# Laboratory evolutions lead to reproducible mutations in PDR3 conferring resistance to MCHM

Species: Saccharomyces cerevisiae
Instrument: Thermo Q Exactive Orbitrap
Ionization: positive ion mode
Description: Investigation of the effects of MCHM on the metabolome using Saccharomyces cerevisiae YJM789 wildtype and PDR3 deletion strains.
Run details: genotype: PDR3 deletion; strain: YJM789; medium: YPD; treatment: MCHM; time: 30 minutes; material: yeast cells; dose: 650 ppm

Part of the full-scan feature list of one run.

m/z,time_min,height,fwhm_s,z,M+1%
171.082,2.85,7.2e5,4,-,-
586.270,2.85,6.1e5,5,2,53
231.122,2.85,6.1e5,4,-,-
203.103,2.85,6.0e5,3,-,-
275.125,2.85,4.6e5,6,-,-
570.271,2.85,4.5e5,3,-,-
417.691,2.85,3.9e5,4,-,-
534.260,2.85,3.9e5,3,-,-
166.600,2.85,3.8e5,6,-,-
160.085,2.86,2.1e6,4,-,-
138.066,2.86,1.8e6,6,-,-
248.137,2.86,1.5e6,4,-,-
305.182,2.86,1.3e6,4,-,-
439.728,2.86,1.2e6,6,2,48
521.762,2.86,1.2e6,4,2,47
209.606,2.86,1.1e6,6,-,-
131.579,2.86,1.1e6,4,-,-
90.008,2.86,8.6e5,14,-,-
110.016,2.86,8.2e5,6,-,-
262.151,2.86,8.2e5,5,-,-
260.112,2.86,7.7e5,5,-,-
189.106,2.86,7.2e5,6,-,-
319.162,2.86,7.0e5,3,-,-
629.800,2.86,6.3e5,4,-,-
274.127,2.86,6.2e5,4,-,-
145.085,2.86,6.0e5,6,-,-
310.630,2.86,4.1e5,3,-,-
393.193,2.86,3.7e5,5,-,-
260.124,2.86,3.7e5,4,-,-
144.090,2.86,3.4e5,3,-,-
138.568,2.86,3.2e5,3,-,-
317.183,2.86,3.1e5,3,-,-
110.014,2.86,2.7e5,14,-,-
271.651,2.87,2.3e6,4,-,-
90.508,2.87,2.0e6,4,-,-
301.649,2.87,1.9e6,4,-,-
343.677,2.87,1.8e6,5,2,34
195.603,2.87,8.7e5,9,-,-
266.161,2.87,8.1e5,4,-,-
415.206,2.87,6.6e5,3,-,-
246.109,2.87,6.5e5,5,-,-
324.651,2.87,6.2e5,3,-,-
202.598,2.87,6.1e5,9,-,-
289.162,2.87,5.4e5,6,-,-
323.164,2.87,5.1e5,5,-,-
134.086,2.87,4.8e5,3,-,-
175.108,2.87,4.3e5,9,-,-
317.146,2.87,4.0e5,5,-,-
542.295,2.87,3.7e5,3,-,-
430.199,2.87,3.2e5,6,-,-
426.720,2.89,2.6e6,4,2,43
131.082,2.89,2.0e6,4,-,-
532.268,2.89,1.7e6,4,2,55
261.156,2.89,1.6e6,5,-,-
473.716,2.89,1.4e6,5,2,45
524.763,2.89,1.3e6,3,2,65
416.196,2.89,1.3e6,4,2,47
262.123,2.89,1.2e6,3,-,-
473.218,2.89,7.7e5,4,-,-
448.215,2.89,7.2e5,2,-,-
450.713,2.89,6.0e5,3,-,-
188.595,2.89,5.7e5,9,-,-
574.284,2.89,5.5e5,3,-,-
373.155,2.89,4.3e5,3,-,-
160.090,2.89,4.3e5,4,-,-
292.534,2.89,4.2e5,8,-,-
90.006,2.89,3.8e5,12,-,-
513.747,2.89,3.7e5,4,-,-
223.124,2.89,3.4e5,6,-,-
196.101,2.89,2.4e5,7,-,-
266.130,2.89,2.3e5,6,-,-
99.014,2.90,1.7e6,5,-,-
110.024,2.90,1.5e6,13,-,-
110.016,2.90,1.4e6,5,-,-
123.056,2.90,1.2e6,22,-,-
380.683,2.90,1.1e6,3,-,-
434.200,2.90,9.9e5,3,-,-
527.880,2.90,9.2e5,5,3,94
396.412,2.90,9.0e5,4,-,-
201.603,2.90,8.6e5,4,-,-
252.127,2.90,7.7e5,7,-,-
340.472,2.90,7.6e5,4,-,-
344.667,2.90,6.9e5,4,2,68
419.215,2.90,6.9e5,4,-,-
230.612,2.90,6.1e5,6,-,-
420.209,2.90,5.9e5,4,-,-
272.021,2.90,5.6e5,9,-,-
588.275,2.90,4.9e5,4,-,-
211.110,2.90,4.7e5,4,-,-
280.638,2.90,4.6e5,6,-,-
323.644,2.90,4.3e5,3,-,-
359.522,2.90,3.5e5,11,-,-
98.516,2.90,1.6e5,10,-,-
246.127,2.90,1.6e5,6,-,-
498.741,2.91,1.7e6,4,2,50
369.693,2.91,1.3e6,5,2,36
146.087,2.91,1.1e6,4,-,-
396.161,2.91,1.0e6,4,2,42
437.699,2.91,1.0e6,6,2,48
447.725,2.91,9.2e5,5,-,-
129.536,2.91,6.7e5,14,-,-
451.712,2.91,6.3e5,5,2,37
339.648,2.91,4.7e5,5,-,-
291.167,2.91,4.6e5,4,-,-
523.723,2.91,4.6e5,5,-,-
163.991,2.91,3.0e5,12,-,-
110.028,2.91,2.6e5,10,-,-
204.087,2.91,1.8e5,11,-,-
266.628,2.93,1.5e6,4,-,-
365.672,2.93,1.1e6,5,2,30
347.399,2.93,1.1e6,3,-,-
462.863,2.93,1.1e6,4,3,67
464.231,2.93,9.9e5,4,2,45
383.486,2.93,7.4e5,4,-,-
347.650,2.93,7.0e5,4,-,-
205.017,2.93,6.1e5,14,-,-
515.234,2.93,4.6e5,4,-,-
574.725,2.93,4.5e5,3,-,-
256.159,2.93,4.4e5,6,-,-
110.037,2.93,3.7e5,12,-,-
182.977,2.93,3.4e5,6,-,-
322.672,2.93,2.8e5,3,-,-
206.477,2.93,2.5e5,19,-,-
178.562,2.93,1.8e5,8,-,-
175.090,2.94,2.5e6,5,-,-
68.994,2.94,2.3e6,9,-,-
589.794,2.94,2.1e6,3,2,65
88.510,2.94,1.4e6,9,-,-
109.525,2.94,1.4e6,11,-,-
131.035,2.94,1.1e6,21,-,-
458.704,2.94,9.0e5,5,2,38
512.247,2.94,8.5e5,3,-,-
411.505,2.94,7.3e5,3,-,-
335.156,2.94,6.8e5,4,-,-
349.172,2.94,4.8e5,7,-,-
415.704,2.94,4.5e5,4,-,-
118.526,2.94,4.0e5,10,-,-
266.640,2.94,3.9e5,4,-,-
181.606,2.94,3.3e5,6,-,-
282.911,2.94,3.3e5,22,-,-
444.196,2.94,3.0e5,3,-,-
154.984,2.94,2.6e5,10,-,-
355.983,2.94,2.3e5,18,-,-
199.976,2.94,1.9e5,11,-,-
57.046,2.94,1.5e5,10,-,-
81.521,2.95,2.4e6,16,-,-
383.696,2.95,2.1e6,4,2,39
327.142,2.95,2.0e6,3,-,-
110.017,2.95,1.9e6,9,-,-
404.670,2.95,1.6e6,5,2,34
110.017,2.95,1.2e6,17,-,-
329.164,2.95,1.0e6,4,-,-
279.648,2.95,9.9e5,4,-,-
373.396,2.95,7.9e5,4,-,-
308.159,2.95,6.5e5,3,-,-
523.232,2.95,5.6e5,4,-,-
400.201,2.95,5.5e5,4,-,-
431.189,2.95,5.2e5,5,-,-
275.974,2.95,5.1e5,14,-,-
536.749,2.95,4.6e5,3,-,-
213.983,2.95,4.4e5,22,-,-
110.004,2.95,4.0e5,22,-,-
180.022,2.95,3.5e5,13,-,-
316.156,2.95,3.0e5,6,-,-
192.585,2.95,2.8e5,3,-,-
683.821,2.95,2.7e5,4,-,-
465.712,2.95,2.5e5,5,-,-
155.987,2.95,2.4e5,18,-,-
98.509,2.95,2.0e5,5,-,-
145.050,2.95,1.8e5,5,-,-
558.750,2.97,2.2e6,3,2,62
234.957,2.97,2.0e6,23,-,-
718.825,2.97,1.5e6,4,2,81
504.249,2.97,1.5e6,4,2,52
378.188,2.97,1.3e6,3,2,32
108.016,2.97,1.1e6,23,-,-
234.948,2.97,9.8e5,22,-,-
497.525,2.97,9.7e5,4,3,76
390.809,2.97,5.3e5,3,-,-
117.028,2.97,4.4e5,22,-,-
182.978,2.97,3.0e5,9,-,-
234.132,2.97,2.9e5,11,-,-
153.011,2.97,2.3e5,14,-,-
184.990,2.97,2.1e5,10,-,-
127.039,2.97,2.0e5,19,-,-
97.040,2.97,1.8e5,20,-,-
332.331,2.97,1.5e5,8,-,-
138.495,2.98,1.6e6,22,-,-
347.157,2.98,1.5e6,4,-,-
495.580,2.98,1.3e6,3,3,59
365.180,2.98,8.2e5,4,-,-
472.228,2.98,7.3e5,3,2,53
514.742,2.98,5.8e5,4,-,-
377.660,2.98,5.8e5,4,-,-
288.635,2.98,5.6e5,4,-,-
172.957,2.98,5.5e5,23,-,-
225.016,2.98,4.4e5,39,-,-
199.009,2.98,3.1e5,12,-,-
243.027,2.98,2.0e5,10,-,-
156.976,2.98,1.4e5,6,-,-
